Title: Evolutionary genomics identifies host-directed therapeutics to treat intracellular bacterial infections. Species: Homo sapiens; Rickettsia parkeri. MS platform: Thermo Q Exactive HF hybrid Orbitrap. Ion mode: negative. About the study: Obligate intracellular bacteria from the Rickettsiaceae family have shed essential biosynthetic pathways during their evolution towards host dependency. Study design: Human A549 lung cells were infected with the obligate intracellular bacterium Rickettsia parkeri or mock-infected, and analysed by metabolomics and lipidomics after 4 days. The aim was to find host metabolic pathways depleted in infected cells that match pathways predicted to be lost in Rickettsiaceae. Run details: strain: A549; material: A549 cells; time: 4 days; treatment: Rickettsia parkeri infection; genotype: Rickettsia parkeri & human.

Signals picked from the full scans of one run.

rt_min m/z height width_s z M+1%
1.46 146.966 1.5e5 8 - -
1.47 158.847 4.0e5 9 - -
1.47 134.047 3.4e5 23 - -
1.47 214.880 2.8e5 5 - -
1.47 146.923 2.3e5 13 - -
1.47 238.858 2.2e5 5 - -
1.47 143.865 1.3e5 7 - -
1.47 240.855 1.2e5 5 - -
1.47 196.910 1.0e5 4 - -
1.48 140.986 2.7e5 20 - -
1.48 191.855 2.5e5 6 - -
1.48 163.840 1.3e5 9 - -
1.48 326.903 1.0e5 15 - -
1.48 248.887 1.0e5 14 - -
1.49 185.866 1.7e5 7 - -
1.49 206.952 1.2e5 7 - -
1.50 83.036 2.2e5 3 - -
1.50 112.964 1.5e5 7 - -
1.50 242.928 1.2e5 5 - -
1.50 299.919 2.4e5 16 - -
1.50 216.980 2.4e5 5 - -
1.50 161.842 1.6e5 8 - -
1.50 339.838 1.1e5 16 - -
1.51 241.921 1.3e5 6 - -
1.53 129.056 9.2e5 4 - -
1.53 185.043 2.0e5 7 - -
1.53 91.005 1.8e5 6 - -
1.54 219.845 1.4e5 12 - -
1.54 261.892 1.1e5 12 - -
1.54 221.842 1.0e5 13 - -
1.55 97.066 6.3e5 7 1 8
1.55 101.024 3.1e5 12 - -
1.55 221.903 2.3e5 16 - -
1.55 265.851 1.6e5 12 - -
1.55 137.064 1.4e5 2 - -
1.55 61.988 1.2e6 5 - -
1.55 94.925 1.6e5 11 - -
1.55 217.865 1.5e5 10 - -
1.55 315.833 1.3e5 10 - -
1.57 207.837 5.7e5 10 - -
1.57 259.816 5.0e5 15 - -
1.57 215.868 2.3e5 10 - -
1.57 90.988 2.2e5 7 - -
1.57 299.866 1.3e5 16 - -
1.57 267.848 1.1e5 11 - -
1.57 116.928 9.2e5 16 - -
1.57 205.840 5.8e5 11 - -
1.57 143.035 2.6e5 6 - -
1.57 92.928 2.2e5 11 - -
1.57 209.834 1.8e5 9 - -
1.57 253.827 1.0e5 11 - -
1.58 173.926 2.2e5 12 - -
1.58 104.954 1.0e5 14 - -
1.59 83.025 2.2e5 12 - -
1.59 99.045 1.5e5 5 - -
1.59 163.897 1.4e5 10 - -
1.60 89.024 1.0e6 3 - -
1.60 91.006 1.6e5 5 - -
1.62 102.957 3.0e5 16 - -
1.63 145.051 3.6e5 10 - -
1.63 235.926 3.6e5 18 - -
1.63 93.062 1.1e5 5 - -
1.64 173.082 3.1e5 10 1 9
1.64 137.041 2.8e5 7 - -
1.64 75.009 1.8e5 48 - -
1.64 251.028 2.7e5 12 - -
1.65 121.029 7.0e5 8 1 10
1.65 137.029 3.2e5 12 - -
1.65 94.049 2.9e5 15 - -
1.65 90.987 2.0e5 3 - -
1.65 197.043 1.1e5 8 - -
1.66 137.006 7.2e5 5 - -
1.66 137.066 6.3e5 5 - -
1.66 137.003 1.3e5 2 - -
1.66 289.040 1.0e5 6 - -
1.67 197.093 2.4e5 7 - -
1.67 267.057 2.0e5 6 - -
1.67 139.040 1.8e5 16 - -
1.67 299.068 1.6e5 5 - -
1.67 233.077 1.2e5 6 - -
1.67 331.006 1.2e5 6 - -
1.69 181.048 1.2e5 3 - -
1.69 215.092 1.1e5 7 - -
1.69 258.991 1.0e5 3 - -
1.69 220.997 1.0e5 7 - -
1.70 209.045 5.9e5 13 1 13
1.70 119.947 2.7e5 5 - -
1.70 91.005 2.3e5 9 - -
1.70 128.035 1.6e5 22 - -
1.70 249.997 1.1e5 7 - -
1.70 316.058 1.1e5 4 - -
1.71 84.951 5.9e5 8 - -
1.71 187.061 2.1e5 8 - -
1.71 171.066 1.5e5 7 - -
1.71 202.965 1.2e5 3 - -
1.71 129.019 7.4e5 8 - -
1.71 197.890 2.1e5 6 - -
1.71 245.103 1.6e5 8 - -
1.71 171.027 1.5e5 2 - -
1.71 297.869 1.1e5 14 - -
